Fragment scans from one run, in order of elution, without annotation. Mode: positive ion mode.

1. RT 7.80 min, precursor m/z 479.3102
479.3120, 100 / 461.2920, 3 / 459.2306, 2 / 396.2622, 6 / 395.2598, 10 / 360.1553, 2 / 357.2758, 2 / 328.1935, 3 / 327.1964, 13 / 321.2135, 2 / 315.2331, 3 / 278.1575, 2 / 221.1573, 2 / 201.1672, 2 / 200.0766, 2 / 187.0372, 12 / 173.1302, 2 / 165.0943, 3 / 163.1115, 2 / 151.1167, 2 / 147.0838, 2 / 123.0503, 2

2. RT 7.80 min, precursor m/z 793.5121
479.3127, 6 / 441.2395, 8 / 441.1973, 6 / 440.2404, 10 / 439.2367, 37 / 438.2407, 4 / 437.1951, 5 / 436.2726, 4 / 395.2295, 7 / 394.2341, 18 / 393.2267, 86 / 378.2671, 5 / 377.2648, 18 / 355.2131, 13 / 341.2076, 5 / 338.2068, 17 / 337.2022, 100 / 320.1989, 4 / 319.1959, 8 / 129.0910, 5

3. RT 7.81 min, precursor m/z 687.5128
378.2643, 23 / 377.2650, 26 / 353.1931, 5 / 334.2410, 21 / 333.2369, 100 / 331.2188, 5 / 191.1261, 5 / 147.1037, 6

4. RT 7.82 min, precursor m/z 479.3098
479.3058, 100 / 427.3517, 5 / 395.2606, 7 / 328.1906, 7 / 327.1912, 12 / 317.2463, 6 / 315.2346, 8 / 255.2153, 5 / 245.1598, 5 / 243.1267, 5 / 237.0765, 4 / 205.0447, 4 / 193.1246, 4 / 187.0355, 14 / 183.1056, 5 / 165.1270, 5 / 154.9425, 4 / 147.1097, 6 / 137.0639, 8 / 134.1110, 4 / 125.0309, 5 / 123.1169, 8

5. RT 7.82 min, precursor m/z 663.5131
378.2675, 24 / 377.2636, 100 / 310.2455, 6 / 309.2378, 31

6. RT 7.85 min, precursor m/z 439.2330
355.2078, 13 / 338.2076, 21 / 337.2035, 100 / 319.1925, 20 / 165.0936, 4

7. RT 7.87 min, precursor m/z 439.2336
355.2198, 17 / 338.2063, 23 / 337.2058, 100 / 320.2039, 4 / 319.1923, 24

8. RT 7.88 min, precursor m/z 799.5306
609.3384, 5 / 522.3281, 4 / 479.3173, 4 / 446.2835, 5 / 445.2865, 5 / 443.2279, 5 / 394.2300, 8 / 378.2687, 38 / 377.2634, 100 / 377.2125, 5 / 376.9779, 5 / 372.1668, 4 / 337.2005, 4 / 246.1638, 5 / 237.1082, 4 / 191.1280, 9 / 185.0730, 4 / 184.0750, 11 / 177.1091, 9 / 133.0886, 6 / 131.0734, 7 / 117.0913, 7

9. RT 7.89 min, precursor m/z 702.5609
378.2667, 11 / 377.2638, 36 / 349.2895, 22 / 348.2861, 100

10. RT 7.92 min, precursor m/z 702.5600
389.2910, 5 / 389.2216, 4 / 379.2635, 6 / 378.2635, 8 / 378.2352, 5 / 377.2676, 37 / 377.1742, 4 / 349.2903, 28 / 349.1207, 5 / 348.2848, 100 / 347.2017, 5 / 213.1076, 5 / 184.0724, 8 / 86.1024, 5

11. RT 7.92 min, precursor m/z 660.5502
350.2938, 5 / 349.2898, 22 / 348.2848, 100 / 335.2532, 16

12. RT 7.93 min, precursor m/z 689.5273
378.2646, 25 / 377.2627, 100 / 336.2544, 9 / 335.2538, 32

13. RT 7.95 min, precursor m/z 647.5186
472.3864, 9 / 471.3704, 11 / 369.2357, 4 / 336.2609, 25 / 335.2546, 100 / 335.1880, 5 / 335.1523, 4 / 333.2418, 6 / 333.1514, 4 / 332.2335, 5 / 331.2289, 10 / 323.1943, 5 / 323.1416, 4 / 295.1229, 5 / 277.2098, 4 / 210.0777, 5 / 165.0945, 6

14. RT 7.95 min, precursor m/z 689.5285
378.2702, 17 / 377.2641, 100 / 336.2620, 8 / 335.2536, 24 / 335.1670, 13 / 333.1483, 7 / 332.2263, 6 / 331.2269, 10 / 323.1944, 6 / 317.1785, 9 / 191.1323, 4

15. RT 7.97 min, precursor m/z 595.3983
593.4116, 6 / 466.2931, 5 / 462.2647, 6 / 460.2398, 13 / 411.2118, 5 / 337.2645, 6 / 337.1609, 5 / 336.1971, 22 / 335.1902, 100 / 323.2077, 6 / 318.1786, 23 / 317.1780, 70 / 301.1830, 5 / 268.1201, 5 / 266.1256, 6 / 208.0638, 7 / 197.1464, 5 / 197.0897, 6 / 191.1383, 7 / 179.0947, 5 / 121.1057, 5 / 89.0629, 9

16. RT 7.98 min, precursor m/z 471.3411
471.3416, 100 / 322.2780, 9 / 321.2732, 35 / 295.1303, 2 / 283.1308, 3 / 214.0763, 3 / 213.0858, 3 / 198.0672, 2 / 189.1446, 3 / 179.0637, 2 / 173.0631, 3 / 165.0880, 7 / 152.0775, 3 / 151.0749, 3 / 135.1266, 3

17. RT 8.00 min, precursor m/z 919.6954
472.3452, 25 / 471.3409, 100 / 470.3313, 39 / 337.2643, 4

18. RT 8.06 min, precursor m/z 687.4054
471.3729, 8 / 471.3453, 7 / 470.3663, 35 / 469.3633, 100 / 431.2607, 7 / 378.2778, 5 / 377.2633, 42 / 336.2594, 17 / 335.2570, 78 / 332.2244, 13 / 331.2234, 67 / 241.0347, 38 / 234.1502, 6 / 225.0771, 5 / 181.0085, 11 / 177.1138, 8 / 166.0968, 5 / 165.0888, 10 / 145.1057, 5 / 135.0126, 5 / 133.0845, 11 / 127.1169, 6

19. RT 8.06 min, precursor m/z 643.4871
542.2493, 5 / 526.2725, 5 / 336.2581, 8 / 335.2547, 45 / 333.2415, 8 / 332.2257, 37 / 331.2218, 100 / 291.1160, 5 / 288.9933, 4 / 220.9294, 6 / 219.0486, 4 / 182.0153, 4 / 177.0567, 4 / 165.0935, 28 / 145.0700, 4 / 125.1040, 6 / 117.0774, 4

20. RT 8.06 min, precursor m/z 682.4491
469.3560, 5 / 429.3615, 4 / 377.2765, 5 / 331.2217, 31 / 219.0555, 4 / 179.1074, 5 / 166.0955, 10 / 165.0934, 100 / 159.0302, 10 / 141.0213, 5 / 137.0998, 5 / 103.0812, 9

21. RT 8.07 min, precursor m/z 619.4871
540.0218, 9 / 507.3239, 5 / 507.2498, 4 / 488.2782, 6 / 477.9867, 15 / 393.9708, 5 / 335.2521, 25 / 334.2472, 4 / 333.2436, 8 / 333.1314, 4 / 332.2253, 9 / 331.2241, 13 / 311.2238, 8 / 311.1349, 5 / 309.1873, 4 / 309.1274, 5 / 308.2236, 16 / 307.2234, 100 / 175.1169, 4 / 169.0103, 5 / 148.0110, 6 / 143.1097, 5

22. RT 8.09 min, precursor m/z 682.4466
593.3447, 7 / 451.3469, 7 / 373.1333, 7 / 354.2607, 10 / 353.2629, 9 / 340.2487, 7 / 332.2364, 12 / 331.2229, 89 / 315.1784, 7 / 257.1434, 7 / 247.0930, 10 / 241.0290, 9 / 236.1631, 7 / 197.0745, 10 / 191.1339, 12 / 177.1160, 8 / 166.0962, 22 / 165.0931, 100 / 159.0315, 21 / 147.1039, 9 / 133.0937, 9 / 129.0956, 7

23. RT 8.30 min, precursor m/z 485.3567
485.3542, 100 / 437.2787, 6 / 350.2264, 5 / 324.8792, 5 / 322.2812, 17 / 321.2732, 51 / 295.1134, 5 / 268.1191, 5 / 246.2437, 5 / 223.1538, 6 / 206.0597, 7 / 200.1988, 5 / 187.0756, 10 / 179.1454, 5 / 166.0984, 8 / 165.0910, 5 / 151.0772, 6 / 86.0973, 5

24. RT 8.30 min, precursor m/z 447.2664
361.1900, 5 / 293.1643, 7 / 265.1476, 6 / 251.1219, 8 / 238.1066, 6 / 237.1105, 9 / 223.0989, 13 / 209.0818, 13 / 205.1353, 6 / 195.0670, 15 / 187.1556, 6 / 168.0999, 6 / 166.0970, 13 / 165.0933, 100 / 165.0577, 6 / 153.0961, 5 / 151.0786, 12 / 141.0327, 9 / 137.0999, 17 / 107.0881, 5

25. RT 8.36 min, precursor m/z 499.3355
499.3364, 100 / 497.3702, 2 / 497.3228, 2 / 481.3370, 2 / 481.2963, 2 / 375.2786, 2 / 351.1566, 1 / 321.2025, 2 / 279.1510, 2 / 276.1768, 3 / 237.1109, 3 / 221.1122, 1 / 217.1042, 2 / 211.0914, 2 / 205.1411, 1 / 193.0869, 2 / 189.0087, 1 / 149.0955, 2 / 145.1090, 1 / 130.9978, 2 / 109.1080, 3 / 98.9911, 2

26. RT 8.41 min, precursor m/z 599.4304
464.2844, 8 / 447.3044, 4 / 356.2164, 10 / 355.2224, 9 / 338.2116, 22 / 337.2032, 100 / 319.1962, 13 / 289.1754, 4 / 253.1412, 4 / 233.1596, 5 / 195.1024, 5 / 185.1508, 4 / 175.1537, 5 / 165.1652, 5 / 148.0040, 6 / 91.0564, 4

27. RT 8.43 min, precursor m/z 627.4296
627.4227, 11 / 625.3774, 6 / 463.2134, 6 / 337.2708, 7 / 332.1701, 6 / 326.2094, 8 / 325.2122, 100 / 323.1937, 7 / 297.2802, 19 / 265.2520, 12 / 257.1319, 8 / 247.2449, 12 / 226.0907, 7 / 224.1663, 6 / 195.1716, 6 / 193.0901, 6 / 177.1635, 6 / 167.0737, 7 / 153.0948, 6 / 133.0922, 6 / 114.0678, 7 / 89.0655, 6

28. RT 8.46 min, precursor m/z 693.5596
676.4745, 5 / 411.2356, 5 / 380.2885, 10 / 379.2811, 59 / 377.2662, 19 / 377.1618, 7 / 338.2732, 18 / 337.2713, 100 / 337.2034, 10 / 337.1606, 6 / 325.2095, 17 / 251.1776, 5 / 240.0333, 6 / 195.1200, 6 / 191.1288, 17 / 177.1130, 6 / 147.1048, 13 / 143.1062, 5 / 135.0038, 8 / 133.0871, 8 / 101.0644, 5 / 89.0645, 5

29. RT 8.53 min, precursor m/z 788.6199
605.5497, 7 / 485.3355, 4 / 417.2442, 6 / 389.2426, 4 / 325.2112, 4 / 281.1915, 5 / 249.1666, 4 / 227.1269, 4 / 213.1098, 5 / 193.1985, 5 / 191.1263, 14 / 184.0737, 100 / 177.1133, 10 / 161.1216, 6 / 159.1426, 4 / 151.0884, 4 / 147.1031, 16 / 134.0916, 7 / 133.0881, 23 / 103.0809, 6 / 101.0650, 4 / 89.0643, 13

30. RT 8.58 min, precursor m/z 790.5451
605.5389, 8 / 461.2676, 7 / 271.1487, 8 / 267.2678, 14 / 209.1305, 9 / 205.1476, 17 / 191.1285, 28 / 189.1514, 7 / 184.0759, 100 / 177.1158, 20 / 161.1210, 9 / 159.1397, 15 / 158.0983, 7 / 148.1060, 8 / 147.1055, 30 / 135.0075, 11 / 134.0969, 9 / 133.0889, 31 / 131.0728, 9 / 129.0967, 10 / 103.0815, 11 / 89.0645, 30

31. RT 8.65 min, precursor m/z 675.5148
364.2500, 9 / 363.2450, 56 / 363.1785, 7 / 337.2555, 6 / 336.2586, 24 / 335.2544, 100 / 277.1378, 5 / 265.1691, 7 / 257.1405, 6 / 247.0970, 5 / 235.1486, 6 / 191.1308, 9 / 180.0794, 5 / 177.1124, 14 / 173.0947, 6 / 147.1000, 12 / 143.1133, 8 / 135.0057, 6 / 133.0841, 8 / 103.0846, 5 / 101.1000, 6 / 86.1016, 6

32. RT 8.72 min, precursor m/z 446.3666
277.1143, 6 / 205.1235, 11 / 203.0725, 6 / 201.1313, 7 / 191.1109, 23 / 189.0968, 7 / 187.1114, 5 / 177.0850, 7 / 175.0401, 6 / 165.0932, 5 / 152.0812, 6 / 151.0770, 100 / 150.1031, 6 / 141.0540, 7 / 123.0830, 10 / 120.0828, 8 / 95.0883, 7 / 86.0903, 5

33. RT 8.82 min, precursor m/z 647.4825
647.4822, 18 / 338.2370, 18 / 337.2322, 100 / 334.2460, 4 / 333.2397, 19

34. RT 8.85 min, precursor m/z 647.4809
647.4736, 14 / 645.4670, 19 / 645.3844, 5 / 644.4644, 5 / 339.2058, 7 / 338.2399, 23 / 337.2320, 100 / 335.2404, 4 / 333.2356, 16 / 327.2189, 4 / 257.1401, 5 / 205.1650, 4 / 177.1141, 8 / 89.0672, 4

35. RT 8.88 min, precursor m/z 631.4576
631.4625, 10 / 629.4394, 8 / 573.3774, 6 / 521.3168, 5 / 433.2895, 5 / 422.2691, 5 / 374.2186, 7 / 328.2303, 22 / 327.2255, 100 / 326.2182, 6 / 325.2106, 9 / 317.1488, 6 / 237.1146, 6 / 184.0995, 5 / 177.1166, 10 / 177.0975, 6 / 163.1208, 5 / 149.9725, 5 / 149.0588, 5 / 133.0883, 10 / 116.1186, 5 / 109.1032, 7

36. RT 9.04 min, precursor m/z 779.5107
403.2343, 14 / 351.2344, 15 / 266.1866, 13 / 263.1866, 15 / 235.1530, 34 / 233.1703, 15 / 221.1399, 18 / 213.1098, 22 / 206.1486, 16 / 205.1455, 47 / 199.0936, 29 / 191.1293, 100 / 189.1480, 15 / 178.1233, 20 / 177.1128, 42 / 161.1204, 20 / 159.1403, 13 / 147.1051, 58 / 145.1238, 17 / 133.0873, 74 / 101.0644, 17 / 89.0633, 16

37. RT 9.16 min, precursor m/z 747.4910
385.2339, 14 / 310.2051, 13 / 274.1721, 14 / 271.1541, 16 / 253.1547, 13 / 222.1447, 15 / 221.1350, 12 / 205.1459, 22 / 191.1274, 73 / 187.1078, 14 / 177.1129, 63 / 175.1325, 13 / 173.1590, 13 / 161.1212, 14 / 159.1383, 27 / 147.1036, 49 / 145.1238, 28 / 133.0885, 100 / 131.1103, 16 / 103.0788, 25 / 101.0630, 20 / 89.0658, 26

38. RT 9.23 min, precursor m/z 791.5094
605.5488, 19 / 359.2104, 10 / 271.1506, 14 / 227.1213, 10 / 213.1100, 15 / 205.1422, 19 / 199.0944, 16 / 194.1208, 11 / 193.1262, 15 / 191.1286, 25 / 185.0753, 10 / 184.0740, 100 / 177.1150, 29 / 161.1164, 11 / 159.1386, 10 / 147.1053, 23 / 145.1253, 16 / 135.0058, 10 / 133.0902, 52 / 129.0923, 11 / 117.0947, 10 / 89.0649, 28

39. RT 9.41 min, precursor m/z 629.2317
629.2377, 4 / 355.0707, 6 / 344.0974, 4 / 343.1033, 27 / 332.1050, 17 / 331.1028, 100 / 324.1127, 4 / 299.0696, 5 / 191.1016, 4 / 179.0517, 5 / 177.1025, 4 / 161.0944, 4

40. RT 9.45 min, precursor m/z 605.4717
605.4714, 100 / 565.3527, 3 / 484.7479, 3 / 469.2294, 3 / 322.2413, 11 / 321.2410, 26 / 309.1225, 7 / 308.2278, 7 / 307.2213, 71 / 240.9209, 4 / 200.9566, 6 / 184.8894, 8 / 165.0932, 5 / 147.0996, 3 / 133.0793, 3 / 123.0644, 4 / 115.0762, 3 / 79.0604, 3

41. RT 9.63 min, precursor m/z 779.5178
777.5671, 17 / 311.8540, 19 / 311.2018, 16 / 297.1886, 16 / 237.1558, 17 / 213.1102, 19 / 209.1137, 18 / 205.1449, 31 / 199.0950, 19 / 193.1343, 21 / 191.1303, 100 / 186.1248, 19 / 177.1157, 36 / 172.1115, 20 / 159.1412, 26 / 158.0971, 17 / 147.1023, 50 / 133.0896, 78 / 129.0896, 20 / 117.0956, 23 / 115.1173, 17 / 89.0641, 17

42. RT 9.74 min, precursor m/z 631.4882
631.4847, 25 / 629.4702, 11 / 629.4083, 7 / 579.3714, 8 / 563.3552, 6 / 519.4277, 6 / 347.2932, 6 / 334.2472, 27 / 333.2396, 100 / 321.2366, 50 / 277.1329, 6 / 257.1594, 6 / 247.0132, 6 / 226.9630, 5 / 177.1155, 8 / 173.1572, 6 / 159.9660, 5 / 158.9638, 7 / 147.1051, 7 / 135.0068, 8 / 103.0442, 7 / 103.0319, 6

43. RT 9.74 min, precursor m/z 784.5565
315.1779, 20 / 267.8334, 22 / 267.1700, 21 / 244.1703, 27 / 233.1725, 31 / 223.1461, 21 / 215.1467, 26 / 213.1081, 26 / 209.1328, 22 / 199.0909, 24 / 193.1319, 21 / 191.1303, 76 / 186.1261, 60 / 184.0746, 28 / 180.1058, 35 / 177.1122, 54 / 175.1330, 31 / 159.1398, 37 / 147.1051, 52 / 145.1246, 21 / 133.0904, 100 / 101.0639, 20

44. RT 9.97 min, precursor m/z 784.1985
271.1522, 25 / 249.1665, 33 / 244.1679, 49 / 238.1463, 29 / 232.9104, 25 / 227.1259, 27 / 213.1110, 39 / 205.1434, 46 / 191.1288, 98 / 189.1514, 42 / 186.1241, 54 / 177.1125, 100 / 175.1350, 30 / 161.1220, 42 / 157.1247, 27 / 147.1038, 83 / 145.1236, 22 / 143.1132, 23 / 133.0891, 77 / 131.1089, 31 / 103.0803, 28 / 89.0654, 50

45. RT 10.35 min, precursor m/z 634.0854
632.4984, 6 / 631.5354, 6 / 631.4807, 17 / 458.3047, 7 / 437.1880, 7 / 430.9118, 10 / 362.9880, 6 / 362.9195, 21 / 342.2187, 6 / 320.0581, 6 / 294.9367, 15 / 289.1329, 6 / 231.1132, 6 / 227.9514, 7 / 226.9510, 100 / 217.1152, 8 / 175.0303, 6 / 159.1258, 6 / 157.0986, 6 / 135.0005, 11 / 115.0782, 6 / 90.9844, 7

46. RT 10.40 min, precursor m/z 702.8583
679.4633, 10 / 622.4289, 9 / 621.4376, 7 / 563.3754, 12 / 505.3364, 18 / 447.2845, 18 / 389.2506, 14 / 380.2457, 8 / 362.9179, 11 / 331.2169, 9 / 321.6955, 8 / 271.1509, 8 / 233.1738, 7 / 226.9510, 100 / 213.1112, 11 / 199.0939, 11 / 191.1280, 9 / 186.1246, 9 / 175.1326, 10 / 161.0226, 8 / 158.9628, 17 / 135.0065, 8

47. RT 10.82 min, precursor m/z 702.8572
679.4547, 10 / 671.3784, 6 / 635.4778, 9 / 563.3626, 7 / 554.3675, 5 / 506.3227, 10 / 505.3327, 12 / 504.3355, 5 / 447.2896, 9 / 430.9109, 9 / 389.2503, 15 / 380.7347, 5 / 319.1100, 6 / 313.1931, 10 / 294.9415, 8 / 235.1312, 6 / 226.9526, 100 / 186.1264, 7 / 158.9666, 14 / 123.0535, 5 / 122.0670, 5 / 117.0969, 9

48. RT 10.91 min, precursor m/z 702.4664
700.5001, 8 / 505.3292, 8 / 503.3233, 9 / 498.9016, 12 / 447.3001, 12 / 430.9103, 74 / 401.2683, 7 / 362.9258, 85 / 342.2111, 8 / 313.1999, 9 / 233.1766, 20 / 229.1324, 7 / 226.9512, 100 / 215.1418, 7 / 211.0952, 7 / 206.1405, 7 / 201.1282, 7 / 186.1247, 9 / 157.1236, 8 / 139.0746, 10 / 137.0563, 12 / 89.0653, 11

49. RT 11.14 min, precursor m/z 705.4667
703.4162, 8 / 639.4727, 20 / 638.4834, 35 / 637.4796, 100 / 563.3527, 6 / 554.8654, 7 / 502.9239, 7 / 430.9108, 25 / 389.2524, 9 / 362.9265, 20 / 351.2301, 9 / 349.2635, 7 / 294.9395, 8 / 292.2145, 8 / 244.1688, 9 / 228.9547, 7 / 226.9528, 66 / 200.9387, 8 / 175.1239, 8 / 133.0887, 13 / 132.9905, 7 / 99.0873, 11

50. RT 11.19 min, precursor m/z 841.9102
839.4598, 5 / 566.8762, 4 / 500.9431, 5 / 498.9167, 6 / 431.9093, 4 / 430.9120, 14 / 369.1882, 5 / 227.9587, 5 / 226.9521, 100 / 213.1094, 4 / 158.9682, 14 / 87.0506, 4

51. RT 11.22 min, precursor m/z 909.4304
638.4732, 6 / 637.4807, 11 / 294.9375, 8 / 226.9501, 100 / 158.9656, 10

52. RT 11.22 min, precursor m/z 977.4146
362.9218, 13 / 227.9519, 5 / 226.9502, 100 / 158.9624, 12

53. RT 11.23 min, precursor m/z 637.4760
637.4747, 100 / 359.2552, 10 / 357.2473, 4 / 338.2744, 4 / 337.2695, 13 / 336.2605, 5 / 335.2561, 15 / 334.2570, 4 / 311.2911, 6 / 303.2332, 4 / 301.2151, 6 / 295.1515, 7 / 295.1108, 5 / 285.2745, 4 / 283.2611, 12 / 283.0471, 5 / 226.9535, 23 / 161.0270, 4 / 158.9655, 16 / 121.0989, 4 / 93.0739, 4 / 89.0678, 4

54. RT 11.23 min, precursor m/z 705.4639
639.4834, 11 / 638.4798, 44 / 637.4785, 100 / 337.2719, 6

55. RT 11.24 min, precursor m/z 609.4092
606.5341, 24 / 563.3710, 34 / 541.4683, 30 / 524.4426, 25 / 505.3416, 28 / 469.2755, 24 / 389.2614, 34 / 371.2310, 34 / 298.9601, 25 / 291.2089, 26 / 279.2221, 30 / 277.1003, 32 / 270.9762, 100 / 263.2386, 29 / 261.2279, 48 / 235.1264, 33 / 206.1213, 28 / 200.9549, 47 / 193.0806, 38 / 183.9704, 25 / 177.0857, 37 / 109.1073, 26

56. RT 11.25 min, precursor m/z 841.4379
226.9520, 100 / 158.9658, 56 / 90.9816, 11

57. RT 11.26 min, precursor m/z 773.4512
639.4820, 7 / 638.4776, 40 / 637.4777, 100 / 362.9256, 4 / 226.9502, 20

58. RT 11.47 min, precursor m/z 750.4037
712.3815, 34 / 711.3720, 63 / 710.3860, 59 / 709.3770, 100 / 709.3143, 7 / 417.2335, 10 / 365.1874, 7 / 362.9308, 8 / 359.2161, 7 / 331.2239, 7 / 287.1069, 7 / 270.9744, 34 / 226.9469, 11 / 222.1512, 14 / 217.0927, 7 / 209.1010, 8 / 209.0731, 10 / 207.0969, 7 / 199.0945, 7 / 186.1263, 11 / 163.0756, 7 / 135.0067, 8

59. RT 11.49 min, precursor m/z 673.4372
607.4512, 14 / 606.4446, 47 / 605.4489, 100 / 502.4259, 4 / 401.2105, 4 / 226.9490, 8 / 200.9493, 12 / 195.0979, 6 / 163.0825, 5 / 158.9626, 5 / 132.9866, 10

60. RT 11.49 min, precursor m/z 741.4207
739.6381, 6 / 607.4474, 16 / 606.4466, 33 / 605.4448, 100 / 605.3355, 5 / 469.2426, 12 / 427.2083, 4 / 408.2085, 5 / 362.2456, 5 / 353.2257, 4 / 327.2230, 5 / 293.1281, 5 / 249.0693, 5 / 226.9514, 9 / 214.9459, 4 / 181.0851, 6 / 177.1175, 4 / 169.0515, 4 / 150.0978, 4 / 99.0489, 5

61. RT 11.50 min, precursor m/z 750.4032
712.3798, 32 / 711.3760, 58 / 710.3823, 60 / 709.3779, 100 / 592.8176, 6 / 481.2668, 6 / 410.1738, 8 / 363.2019, 7 / 358.2432, 6 / 302.1962, 6 / 283.9831, 7 / 270.9706, 10 / 227.1194, 6 / 226.9512, 24 / 213.1078, 6 / 200.1421, 7 / 189.0046, 6 / 178.1316, 7 / 159.1369, 8 / 158.9604, 6 / 144.0802, 6 / 101.0956, 7

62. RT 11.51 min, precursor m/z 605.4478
605.4480, 100 / 603.4045, 5 / 418.2538, 5 / 417.2934, 7 / 389.2476, 5 / 334.0927, 4 / 333.0895, 8 / 326.2230, 7 / 325.2070, 6 / 306.2762, 8 / 279.0966, 6 / 267.1165, 5 / 265.1121, 5 / 261.0878, 5 / 241.1449, 5 / 240.9244, 8 / 239.1260, 5 / 235.1629, 7 / 226.9465, 5 / 169.0526, 6 / 163.1571, 4

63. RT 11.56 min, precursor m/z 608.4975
608.4969, 100 / 606.4551, 13 / 605.4582, 10 / 605.3412, 4 / 328.2659, 7 / 317.1594, 5 / 314.9754, 4 / 306.2761, 15 / 305.2098, 4 / 303.2368, 7 / 283.2565, 11 / 270.9767, 6 / 245.0388, 4 / 231.1001, 5 / 226.9521, 12 / 202.9925, 6 / 200.9490, 13 / 196.1098, 4 / 177.1142, 6 / 158.9653, 7 / 135.0069, 28 / 134.0246, 7

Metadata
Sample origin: Mus musculus
Instrument: maXis 4G
Preparation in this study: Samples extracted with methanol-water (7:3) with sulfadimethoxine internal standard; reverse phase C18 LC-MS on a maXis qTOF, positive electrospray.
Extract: methanol-water (7:3)
Treatment: phenylalanocholic, leucocholic and tyrosocholic acid gavage
Time: time point 1
Material: feces
Dataset: Bile acids gavage experiment
Keywords: bile acids, mice
